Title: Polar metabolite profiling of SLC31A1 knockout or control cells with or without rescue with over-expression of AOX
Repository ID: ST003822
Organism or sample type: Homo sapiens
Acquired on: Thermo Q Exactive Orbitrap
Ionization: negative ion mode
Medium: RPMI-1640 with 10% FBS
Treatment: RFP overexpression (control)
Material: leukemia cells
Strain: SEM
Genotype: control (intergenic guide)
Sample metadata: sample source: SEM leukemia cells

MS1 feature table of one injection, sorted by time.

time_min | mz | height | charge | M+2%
11.94 | 156.001 | 3.6e5 | - | -
11.94 | 96.004 | 1.9e5 | - | -
11.94 | 193.024 | 1.5e5 | - | -
11.94 | 164.018 | 1.4e5 | - | -
11.94 | 294.994 | 1.1e5 | - | -
11.94 | 208.019 | 1.1e5 | - | -
11.94 | 124.998 | 1.0e5 | - | -
11.94 | 336.066 | 9.0e4 | - | -
11.94 | 87.045 | 8.4e4 | - | -
11.94 | 171.988 | 8.3e4 | - | -
11.94 | 310.989 | 8.0e4 | - | -
11.94 | 269.015 | 7.7e4 | - | -
11.94 | 539.126 | 7.5e4 | - | -
11.94 | 225.041 | 6.3e4 | - | -
11.97 | 197.979 | 1.2e6 | - | -
11.97 | 154.015 | 6.7e5 | - | -
11.97 | 154.985 | 2.2e5 | - | -
11.97 | 210.973 | 2.0e5 | - | -
11.97 | 583.117 | 1.5e5 | 1 | 8
11.97 | 167.989 | 1.4e5 | - | -
11.97 | 223.028 | 7.1e4 | - | -
11.97 | 128.007 | 6.9e4 | - | -
11.97 | 553.106 | 6.4e4 | - | -
11.97 | 235.943 | 6.4e4 | - | -
11.99 | 453.089 | 7.5e5 | - | -
11.99 | 421.063 | 5.0e5 | 1 | -
11.99 | 359.026 | 4.5e5 | - | -
11.99 | 226.018 | 4.5e5 | 1 | -
11.99 | 321.047 | 4.2e5 | - | -
11.99 | 261.062 | 1.7e5 | - | -
11.99 | 182.994 | 1.5e5 | - | -
11.99 | 150.002 | 1.2e5 | - | -
11.99 | 495.081 | 1.1e5 | 1 | 99
11.99 | 413.095 | 8.5e4 | - | -
11.99 | 359.062 | 8.3e4 | - | -
11.99 | 112.004 | 8.0e4 | - | -
11.99 | 187.025 | 7.7e4 | - | -
11.99 | 233.155 | 7.0e4 | - | -
11.99 | 88.040 | 6.7e4 | - | -
11.99 | 600.115 | 6.4e4 | - | -
12.02 | 87.009 | 7.0e5 | - | -
12.02 | 247.010 | 5.1e5 | 1 | -
12.02 | 469.084 | 2.5e5 | - | -
12.02 | 405.068 | 2.1e5 | - | -
12.02 | 185.009 | 1.7e5 | - | -
12.02 | 449.094 | 1.7e5 | - | -
12.02 | 201.040 | 1.6e5 | - | -
12.02 | 365.073 | 1.5e5 | - | -
12.02 | 604.072 | 1.3e5 | - | -
12.02 | 126.020 | 1.2e5 | - | -
12.02 | 507.101 | 1.1e5 | 1 | -
12.02 | 153.019 | 1.0e5 | - | -
12.02 | 249.026 | 1.0e5 | - | -
12.02 | 148.033 | 8.2e4 | - | -
12.02 | 236.998 | 8.0e4 | - | -
12.02 | 527.068 | 7.2e4 | - | -
12.04 | 357.047 | 1.0e5 | - | -
12.04 | 291.036 | 2.8e5 | - | -
12.04 | 154.049 | 1.8e5 | - | -
12.04 | 454.093 | 1.5e5 | - | -
12.04 | 229.036 | 9.4e4 | - | -
12.04 | 439.075 | 8.3e4 | - | -
12.04 | 373.079 | 6.5e4 | - | -
12.07 | 360.030 | 9.1e4 | - | -
12.07 | 297.083 | 7.1e4 | - | -
12.09 | 375.058 | 1.4e5 | - | -
12.09 | 408.047 | 1.2e5 | - | -
12.09 | 123.994 | 9.9e4 | - | -
12.09 | 289.057 | 9.9e4 | - | -
12.09 | 493.064 | 9.5e4 | - | -
12.09 | 78.959 | 8.7e4 | - | -
12.09 | 251.470 | 8.4e4 | - | -
12.09 | 239.060 | 6.5e4 | - | -
12.09 | 233.155 | 6.4e4 | - | -
12.12 | 481.978 | 2.2e5 | - | -
12.12 | 170.995 | 1.2e5 | - | -
12.12 | 484.026 | 7.8e4 | - | -
12.15 | 128.035 | 1.0e6 | - | -
12.15 | 99.009 | 7.7e5 | - | -
12.15 | 87.009 | 6.6e5 | - | -
12.15 | 259.046 | 5.5e5 | - | -
12.15 | 263.041 | 2.3e5 | - | -
12.15 | 189.021 | 1.9e5 | - | -
12.15 | 229.977 | 1.5e5 | - | -
12.15 | 219.051 | 1.2e5 | - | -
12.15 | 185.082 | 1.0e5 | - | -
12.15 | 185.987 | 9.4e4 | - | -
12.15 | 120.999 | 7.4e4 | - | -
12.15 | 134.025 | 6.5e4 | - | -
12.15 | 425.074 | 6.4e4 | - | -
12.17 | 461.058 | 8.9e5 | 1 | -
12.17 | 75.009 | 5.7e5 | - | -
12.17 | 421.044 | 3.2e5 | - | -
12.17 | 435.079 | 2.6e5 | - | -
12.17 | 71.014 | 1.9e5 | - | -
12.17 | 237.025 | 1.8e5 | - | -
12.17 | 287.041 | 1.6e5 | - | -
12.17 | 153.031 | 1.3e5 | - | -
12.17 | 337.059 | 1.2e5 | 1 | -
12.17 | 319.049 | 1.2e5 | - | -
